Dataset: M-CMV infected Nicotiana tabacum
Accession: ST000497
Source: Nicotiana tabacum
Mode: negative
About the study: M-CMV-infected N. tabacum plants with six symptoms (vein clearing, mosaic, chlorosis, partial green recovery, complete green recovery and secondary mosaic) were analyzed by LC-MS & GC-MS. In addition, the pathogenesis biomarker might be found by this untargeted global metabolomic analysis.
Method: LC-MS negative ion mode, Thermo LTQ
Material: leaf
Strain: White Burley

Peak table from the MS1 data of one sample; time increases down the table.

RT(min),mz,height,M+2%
5.27,323.3,5.3e3,-
5.27,380.9,2.6e3,-
5.27,678.1,2.2e3,-
5.27,368.4,1.1e3,-
5.27,917.4,1.0e3,-
5.27,441.5,1.0e3,-
5.27,434.5,9.4e2,-
5.28,428.6,1.9e3,-
5.28,132.2,1.9e3,-
5.28,984.4,1.4e3,-
5.28,514.4,1.2e3,-
5.28,780.7,8.8e2,-
5.28,579.2,6.1e3,-
5.28,725.4,2.2e3,-
5.28,697.5,2.2e3,-
5.28,595.3,2.0e3,-
5.28,362.6,1.8e3,-
5.28,458.4,1.5e3,-
5.28,749.6,1.4e3,-
5.28,789.6,1.4e3,-
5.28,650.8,1.2e3,-
5.28,501.6,1.2e3,-
5.28,876.2,1.1e3,-
5.28,702.8,1.1e3,-
5.28,693.5,1.0e3,-
5.29,233.3,5.7e3,-
5.29,674.5,4.1e3,-
5.29,611.0,2.9e3,-
5.29,610.3,1.2e3,-
5.30,941.3,7.3e3,-
5.30,359.9,6.3e3,-
5.30,349.2,5.7e3,-
5.30,711.5,4.8e3,-
5.30,900.3,3.4e3,-
5.30,596.2,2.7e3,-
5.30,709.5,2.3e3,-
5.30,911.5,2.1e3,-
5.30,563.6,1.2e3,-
5.30,737.6,1.1e3,-
5.30,566.6,1.0e3,-
5.31,596.7,6.0e3,-
5.31,400.1,5.4e3,-
5.31,681.1,5.1e3,-
5.31,328.7,4.3e3,-
5.31,228.3,2.5e3,-
5.31,439.4,2.2e3,-
5.31,631.4,2.2e3,-
5.31,727.5,2.0e3,-
5.31,740.7,1.7e3,-
5.31,860.6,1.2e3,-
5.31,958.6,1.1e3,-
5.31,354.4,6.3e3,-
5.31,697.9,4.7e3,-
5.31,356.2,3.8e3,-
5.31,465.5,2.4e3,-
5.31,418.9,2.2e3,-
5.31,390.2,2.2e3,-
5.31,573.3,2.1e3,-
5.31,156.2,1.8e3,-
5.31,898.7,1.7e3,-
5.31,687.5,1.7e3,-
5.31,949.8,1.5e3,-
5.31,953.2,9.9e2,-
5.32,238.5,7.5e3,-
5.32,398.3,7.5e3,-
5.32,243.2,6.2e3,-
5.32,225.3,5.8e3,-
5.32,673.5,3.0e3,-
5.32,254.3,2.5e3,-
5.32,491.3,2.2e3,-
5.32,352.3,1.7e3,-
5.32,384.0,1.4e3,-
5.32,666.0,1.2e3,-
5.32,220.3,1.0e3,-
5.33,805.2,6.1e3,-
5.33,876.5,2.9e3,-
5.33,244.2,2.6e3,-
5.33,525.6,1.9e3,-
5.33,511.3,1.5e3,-
5.34,271.3,6.5e3,-
5.34,747.4,1.9e3,-
5.34,837.7,9.5e2,-
5.34,454.5,9.1e2,-
5.34,305.3,3.2e3,-
5.34,845.6,2.8e3,-
5.34,609.5,9.6e2,-
5.35,539.5,4.4e3,-
5.35,599.4,2.9e3,-
5.35,810.5,2.4e3,-
5.35,409.4,2.1e3,-
5.35,705.0,1.9e3,-
5.35,303.3,1.3e3,-
5.35,575.4,1.3e3,-
5.35,781.0,1.2e3,-
5.35,748.1,1.2e3,-
5.36,648.7,7.3e3,-
5.36,480.7,3.7e3,-
5.36,962.5,3.1e3,-
5.36,805.6,2.8e3,-
5.36,482.6,2.8e3,-
5.36,207.2,1.9e3,-
5.36,458.0,1.7e3,-
5.36,386.3,1.6e3,-
5.36,98.1,1.5e3,-
5.36,745.6,1.5e3,-
5.36,863.6,1.4e3,-
5.36,623.4,1.3e3,-
5.36,503.6,1.3e3,-
5.36,639.6,1.3e3,-
5.36,424.7,9.7e2,-
5.37,474.5,3.7e3,-
5.37,370.6,3.4e3,-
5.37,514.7,2.1e3,-
5.37,467.4,2.1e3,-
5.37,887.7,1.6e3,-
5.37,287.4,1.4e3,-
5.37,498.3,1.3e3,-
5.37,970.3,6.0e3,-
5.37,756.8,4.1e3,-
5.37,968.7,3.3e3,-
5.37,457.2,3.1e3,-
5.37,720.6,2.7e3,-
5.37,651.3,2.4e3,-
5.37,693.6,2.4e3,-
5.37,275.2,2.2e3,-
5.37,324.4,2.2e3,-
5.37,972.5,2.1e3,-
5.37,282.4,2.1e3,-
5.37,743.4,1.9e3,-
5.37,707.6,1.4e3,-
5.37,220.3,1.3e3,-
5.38,481.5,5.7e3,-
5.38,263.4,4.3e3,-
5.38,739.8,2.4e3,-
5.38,804.6,2.1e3,-
5.38,469.4,1.5e3,-
5.38,980.1,1.1e3,-
5.39,421.3,5.5e3,-
5.39,393.4,4.3e3,-
5.39,391.3,3.0e3,-
5.39,650.7,2.5e3,-
5.39,697.6,2.5e3,-
5.39,366.4,1.7e3,-
5.39,863.3,1.5e3,-
5.40,527.5,5.4e3,-
5.40,709.5,5.4e3,-
5.40,528.7,4.3e3,-
5.40,352.3,4.0e3,-
5.40,685.7,2.8e3,-
5.40,796.7,2.6e3,-
5.40,553.5,2.5e3,-
5.40,587.5,2.4e3,-
5.40,310.5,2.3e3,-
5.40,901.7,2.3e3,-
5.40,489.6,2.2e3,-
5.40,663.9,2.0e3,-
5.40,622.4,1.8e3,-
5.40,727.4,1.5e3,-
5.40,701.6,1.5e3,-
5.40,232.2,1.0e3,-
5.40,858.0,9.6e2,-
5.40,251.3,6.7e3,-
5.40,351.3,5.2e3,-
5.40,699.6,3.8e3,-
5.40,846.4,3.0e3,-
5.40,737.6,2.9e3,-
5.40,468.5,2.8e3,-
5.40,696.9,2.0e3,-
5.40,814.8,1.7e3,-
5.40,693.3,1.4e3,-
5.40,982.2,1.2e3,-
5.41,397.2,6.9e3,-
5.41,634.3,4.5e3,-
5.41,393.9,4.5e3,-
5.41,942.6,4.4e3,-
5.41,668.6,3.8e3,-
5.41,755.5,3.1e3,-
5.41,413.4,2.7e3,-
5.41,893.6,2.6e3,-
5.41,376.2,2.5e3,-
5.41,861.8,1.6e3,-
5.41,538.6,1.6e3,-
5.41,453.5,1.5e3,-
5.41,690.5,1.4e3,-
5.41,730.5,1.2e3,-
5.42,723.6,5.1e3,-
5.42,666.3,4.0e3,-
5.42,609.3,3.3e3,-
5.42,396.4,3.2e3,-
5.42,771.2,2.8e3,-
5.42,680.7,2.1e3,-
5.42,868.8,1.2e3,-
5.42,803.1,1.2e3,-
5.42,209.2,1.1e3,-
5.42,472.8,6.6e3,-
5.42,486.3,6.4e3,-
5.42,400.9,6.4e3,-
5.42,520.5,4.4e3,-
5.42,456.6,3.9e3,-
5.42,315.3,3.3e3,-
5.42,335.4,3.3e3,-
5.43,409.1,7.1e3,-
5.43,441.5,5.3e3,-
5.43,771.8,5.2e3,-
5.43,529.4,4.1e3,-
5.43,286.3,3.3e3,-
5.43,729.7,2.6e3,-
5.43,626.7,2.6e3,-
5.43,408.4,2.3e3,-
5.43,860.8,2.3e3,-
5.43,610.5,2.3e3,-
5.43,974.2,2.2e3,-
5.43,726.7,1.9e3,-
5.43,995.3,1.6e3,-
5.43,702.8,1.3e3,-
5.44,476.5,7.0e3,-
5.44,667.7,5.6e3,-
5.44,664.4,3.6e3,-
5.44,770.6,3.2e3,-
5.44,361.5,2.8e3,-
5.44,330.2,2.4e3,-
5.44,201.2,2.1e3,-
5.44,689.8,1.9e3,-
5.44,141.1,1.7e3,-
5.44,792.5,1.7e3,-
5.44,541.4,6.5e3,-
5.44,413.1,4.9e3,-
5.44,511.5,4.7e3,-
5.44,579.5,4.5e3,-
5.44,673.7,4.1e3,-
5.44,625.1,3.0e3,-
5.44,365.0,2.9e3,-
5.44,725.6,2.4e3,-
5.44,126.1,1.7e3,-
5.44,979.6,1.7e3,-
5.44,740.7,1.6e3,-
5.44,546.7,1.4e3,-
5.44,708.0,1.4e3,-
5.44,492.5,1.3e3,-
5.45,841.7,6.2e3,-
5.45,691.3,3.6e3,-
5.45,818.0,2.3e3,-
5.45,836.7,1.7e3,-
5.45,438.5,1.6e3,-
5.45,563.6,1.5e3,-
5.45,531.4,1.5e3,-
5.45,493.6,1.4e3,-
5.46,596.5,5.3e3,-
5.46,243.3,5.2e3,-
5.46,926.7,5.0e3,-
5.46,942.3,3.7e3,-
5.46,971.3,3.6e3,-
5.46,580.6,2.8e3,-
5.46,564.7,2.3e3,-
5.46,384.3,1.7e3,-
5.46,530.5,1.5e3,-
5.46,633.3,1.4e3,-
5.47,455.3,6.6e3,-
5.47,262.4,6.2e3,-
5.47,172.4,4.6e3,-
5.47,550.7,4.3e3,-
5.47,861.4,2.9e3,-
5.47,690.2,2.6e3,-
5.47,356.4,2.3e3,-
5.47,741.6,1.4e3,-
5.47,369.4,4.2e3,-
5.47,894.7,2.3e3,-
5.47,804.9,1.9e3,-
5.47,632.7,1.7e3,-
5.47,522.7,1.5e3,-
5.48,958.5,6.3e3,-
5.48,909.4,4.7e3,-
5.48,769.6,1.5e3,-
5.48,120.0,9.8e2,-
5.49,955.4,6.1e3,-
5.49,370.5,5.7e3,-
5.49,659.1,4.1e3,-
5.49,499.5,4.0e3,-
5.49,783.7,3.5e3,-
5.49,927.7,3.3e3,-
5.49,226.4,2.8e3,-
5.49,982.4,2.2e3,-
5.49,535.5,1.5e3,-
5.49,643.7,1.1e3,-
5.50,809.7,5.6e3,-
5.50,951.5,4.6e3,-
5.50,389.2,4.6e3,-
5.50,721.4,4.2e3,-
5.50,413.2,4.2e3,-
5.50,634.2,4.1e3,-
5.50,969.4,3.2e3,-
5.50,422.8,3.0e3,-
5.50,911.5,2.5e3,-
5.50,368.6,2.4e3,-
5.50,437.4,2.4e3,-
5.50,111.0,2.2e3,-
5.50,995.0,2.0e3,-
5.50,782.9,1.8e3,-
5.50,611.0,1.7e3,-
5.50,428.6,1.6e3,-
5.50,743.9,1.4e3,-
5.50,193.2,1.0e3,-
5.50,342.5,4.3e3,-
5.50,685.7,3.7e3,-
5.50,784.6,3.6e3,-
5.50,614.5,2.3e3,-
5.50,479.6,2.1e3,-
5.50,611.5,2.0e3,-
5.50,521.6,1.9e3,-
5.50,427.4,1.9e3,-
5.50,247.3,1.6e3,-
5.50,467.6,1.3e3,-
5.51,248.3,6.9e3,-
5.51,785.7,3.2e3,-
5.51,613.6,2.8e3,-
5.51,599.6,2.1e3,-
5.51,623.7,1.8e3,-
5.52,371.2,7.4e3,-
5.52,355.3,3.2e3,-
5.52,463.7,2.6e3,-
5.52,598.6,2.5e3,-
5.52,317.6,2.3e3,-
5.52,462.7,2.2e3,-
5.52,581.5,2.1e3,-
5.52,471.6,7.4e3,-
5.52,797.6,3.0e3,-
5.52,638.9,2.8e3,-
5.52,859.9,2.7e3,-
5.52,757.7,2.3e3,-
5.52,264.4,2.1e3,-
5.52,547.8,2.0e3,-
5.52,780.6,2.0e3,-
5.52,961.6,1.3e3,-
5.53,412.2,7.1e3,-
5.53,298.5,4.9e3,-
5.53,859.6,3.6e3,-
5.53,830.3,3.6e3,-
5.53,715.7,3.3e3,-
5.53,487.4,2.9e3,-
5.53,889.5,2.5e3,-
5.53,385.4,2.4e3,-
5.53,380.1,2.3e3,-
5.53,702.8,2.0e3,-
5.53,438.9,2.0e3,-
5.53,527.5,1.5e3,-
5.54,348.5,7.3e3,-
5.54,328.7,6.2e3,-
5.54,746.7,6.1e3,-
5.54,842.8,4.6e3,-
5.54,477.6,4.0e3,-
5.54,349.5,3.8e3,-
5.54,767.7,3.5e3,-
5.54,424.5,2.6e3,-
5.54,701.7,2.5e3,-
5.54,756.5,2.4e3,-
5.54,439.5,2.4e3,-
5.54,384.6,2.1e3,-
5.54,786.7,1.9e3,-
5.54,441.3,1.8e3,-
5.54,552.7,1.7e3,-
5.54,553.6,1.6e3,-
5.54,700.3,1.2e3,-
5.54,398.3,6.8e3,-
5.54,464.8,6.8e3,-
5.54,952.9,6.6e3,-
5.54,903.2,6.5e3,-
5.54,861.4,4.3e3,-
5.54,313.4,3.2e3,-
5.54,435.5,3.1e3,-
5.54,491.4,3.1e3,-
5.54,754.5,3.0e3,-
5.54,729.8,2.7e3,-
5.54,394.9,2.6e3,-
5.54,587.7,2.6e3,-
5.54,597.6,2.4e3,-
5.54,383.4,2.3e3,-
5.54,588.9,1.9e3,-
5.54,589.6,1.8e3,-
5.54,250.4,1.8e3,-
5.54,416.3,1.6e3,-
5.54,849.6,1.6e3,-
5.54,693.8,1.3e3,-
5.55,381.4,7.1e3,-
5.55,734.8,4.7e3,-
5.55,733.6,2.7e3,-
5.55,799.7,2.6e3,-
5.55,211.2,1.7e3,-
5.55,207.2,1.2e3,-
5.56,725.5,7.4e3,-
5.56,748.6,5.9e3,-
5.56,667.8,5.1e3,-
5.56,781.6,3.6e3,-
5.56,523.6,3.2e3,-
5.56,664.1,2.8e3,-
5.56,614.7,2.6e3,-
5.56,538.6,2.4e3,-
5.56,322.4,2.2e3,-
5.56,809.3,2.0e3,-
5.56,524.5,2.0e3,-
5.56,182.2,1.7e3,-
